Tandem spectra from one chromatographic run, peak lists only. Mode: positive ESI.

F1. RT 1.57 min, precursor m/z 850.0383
M/Z, height
107.964, 16
230.915, 22
268.009, 41
299.925, 30
453.048, 21
519.983, 25
522.661, 20
545.944, 24
561.822, 33
563.992, 13
584.783, 7
600.019, 20
675.974, 24
676.010, 26
687.059, 16
692.761, 17
695.946, 26
710.045, 17
754.043, 25
790.894, 26
808.005, 100
808.054, 40
808.128, 21
809.031, 52
828.944, 24
831.063, 14
842.957, 17
848.038, 14

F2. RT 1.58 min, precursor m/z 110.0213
M/Z, height
88.020, 88
96.010, 100
98.021, 39
99.013, 63

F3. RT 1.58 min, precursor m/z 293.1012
M/Z, height
97.098, 43
132.064, 49
145.064, 51
160.064, 100
173.097, 50
218.049, 40
235.054, 44
259.217, 60

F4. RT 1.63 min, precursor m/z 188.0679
M/Z, height
134.105, 38
146.057, 42
173.074, 37
185.045, 9
188.072, 100

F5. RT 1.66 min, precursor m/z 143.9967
M/Z, height
83.014, 42
84.043, 58
84.962, 81
85.065, 43
104.008, 34
125.095, 100

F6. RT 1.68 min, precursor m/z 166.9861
M/Z, height
81.034, 50
84.959, 51
97.993, 40
124.087, 41
131.070, 50
139.070, 46
148.969, 47
151.098, 100
166.982, 60

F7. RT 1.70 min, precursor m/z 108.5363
M/Z, height
95.013, 54
96.008, 39
97.524, 64
98.512, 100

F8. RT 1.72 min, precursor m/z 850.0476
M/Z, height
197.949, 27
200.035, 22
219.063, 29
229.913, 25
267.017, 31
289.047, 45
299.929, 35
405.050, 9
411.924, 35
431.944, 6
438.859, 15
441.976, 33
475.037, 11
564.054, 24
566.961, 16
586.814, 24
655.076, 16
677.003, 14
704.821, 33
751.785, 31
765.051, 8
780.846, 38
807.992, 100
808.965, 29
809.023, 17
809.972, 25
848.062, 15
850.050, 44

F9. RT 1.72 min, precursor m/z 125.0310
M/Z, height
105.069, 92
125.030, 100

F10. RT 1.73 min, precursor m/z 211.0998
M/Z, height
105.029, 42
105.043, 24
112.127, 25
133.089, 51
147.947, 39
148.979, 33
149.053, 41
150.100, 26
161.998, 25
171.001, 24
175.020, 41
193.137, 35
195.121, 100

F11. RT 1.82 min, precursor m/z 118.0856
M/Z, height
98.954, 22
118.087, 100

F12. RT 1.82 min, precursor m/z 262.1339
M/Z, height
81.057, 30
81.113, 14
87.927, 21
89.978, 39
113.063, 44
129.097, 74
130.048, 56
131.052, 67
132.099, 57
133.103, 26
142.066, 44
147.080, 86
155.114, 44
200.133, 54
202.158, 27
213.094, 49
227.140, 100
245.167, 73

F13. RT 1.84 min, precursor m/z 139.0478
M/Z, height
84.962, 64
102.967, 72
109.942, 20
116.964, 76
120.977, 100
121.013, 51
121.035, 68
124.160, 29
139.051, 76

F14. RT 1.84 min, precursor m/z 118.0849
M/Z, height
75.974, 37
91.054, 26
118.085, 100

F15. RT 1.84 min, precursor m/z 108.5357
M/Z, height
96.014, 61
98.512, 100
105.516, 43

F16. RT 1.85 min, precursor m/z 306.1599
M/Z, height
114.108, 32
153.005, 29
158.958, 24
169.157, 41
199.161, 32
200.167, 40
205.005, 32
261.077, 34
267.817, 48
281.038, 40
306.161, 100

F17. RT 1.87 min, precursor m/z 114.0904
M/Z, height
85.145, 35
101.547, 13
114.093, 100

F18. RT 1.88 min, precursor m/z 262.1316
M/Z, height
125.037, 78
132.100, 78
170.061, 100
193.175, 55
227.763, 31
232.941, 68
233.074, 54
245.098, 58

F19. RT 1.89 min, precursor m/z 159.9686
M/Z, height
98.956, 24
113.968, 67
141.091, 100
141.959, 41
144.092, 94
159.966, 73

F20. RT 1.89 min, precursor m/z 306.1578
M/Z, height
108.039, 44
111.116, 74
113.057, 31
126.093, 45
173.095, 40
177.045, 33
205.946, 30
208.998, 35
211.772, 27
218.860, 26
243.197, 22
265.065, 57
269.188, 22
272.962, 43
300.163, 28
306.160, 100

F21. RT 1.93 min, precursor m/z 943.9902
M/Z, height
181.062, 14
293.096, 10
303.132, 12
304.962, 10
309.017, 12
344.992, 7
402.940, 9
419.504, 3
426.015, 3
436.020, 10
581.313, 8
598.969, 5
614.782, 10
620.919, 10
708.478, 11
738.588, 10
786.958, 12
804.984, 12
809.689, 14
825.811, 10
830.783, 4
848.004, 11
873.673, 12
926.020, 4
943.992, 100

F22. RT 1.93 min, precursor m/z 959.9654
M/Z, height
185.035, 67
335.964, 72
345.017, 8
368.108, 56
482.248, 46
506.714, 38
511.163, 67
568.709, 67
587.937, 53
611.961, 100
632.050, 35
634.751, 58
672.098, 53
715.007, 24
728.916, 46
764.946, 54
797.803, 49
803.197, 43
803.343, 49
852.758, 50
862.976, 36
911.330, 61
939.231, 46
957.977, 47

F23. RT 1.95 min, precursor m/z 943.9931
M/Z, height
173.079, 15
207.049, 13
229.040, 12
259.009, 19
337.128, 13
343.041, 5
485.178, 8
518.919, 11
548.008, 7
630.781, 13
644.122, 12
707.807, 16
742.987, 11
748.677, 8
759.885, 10
849.956, 6
853.768, 10
864.092, 11
883.803, 6
906.985, 15
931.097, 10
931.236, 3
941.188, 8
943.988, 100

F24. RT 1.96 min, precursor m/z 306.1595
M/Z, height
111.118, 40
113.059, 51
157.039, 41
199.167, 56
200.178, 53
223.009, 35
227.206, 26
235.006, 30
243.086, 14
260.143, 17
264.868, 18
266.914, 29
287.012, 41
304.269, 50
306.161, 100

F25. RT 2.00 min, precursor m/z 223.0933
M/Z, height
114.019, 22
141.954, 31
177.953, 28
182.929, 32
201.971, 35
223.091, 100

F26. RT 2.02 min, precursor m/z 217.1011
M/Z, height
125.058, 42
127.039, 37
139.075, 21
144.087, 56
155.109, 32
165.795, 10
183.098, 85
199.097, 21
201.071, 32
217.104, 100

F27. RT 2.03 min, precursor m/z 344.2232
M/Z, height
163.077, 100
178.936, 40
193.045, 46
211.073, 41
229.037, 11
230.001, 41
233.086, 59
244.921, 56
252.865, 39
303.073, 35
305.998, 29
310.010, 51
326.015, 44
327.203, 81
329.261, 35

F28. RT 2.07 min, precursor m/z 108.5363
M/Z, height
97.512, 55
98.511, 100
99.015, 44

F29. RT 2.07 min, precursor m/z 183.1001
M/Z, height
85.032, 34
89.944, 50
99.933, 40
115.074, 49
125.026, 38
125.061, 53
130.968, 42
141.956, 97
143.989, 40
147.051, 34
151.986, 42
152.027, 50
155.097, 28
156.094, 47
156.141, 61
159.969, 100
160.972, 40
162.036, 49
165.046, 49
165.087, 38
167.100, 34
177.975, 65

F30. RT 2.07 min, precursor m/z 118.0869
M/Z, height
113.321, 36
118.085, 100

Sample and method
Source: Homo sapiens
Mass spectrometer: maXis
Material: skin swab, Face
Clinical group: healthy
Time: week 1.5
Method: C18 positive ESI, maXis Q-TOF
Treatment: no beauty products
Study: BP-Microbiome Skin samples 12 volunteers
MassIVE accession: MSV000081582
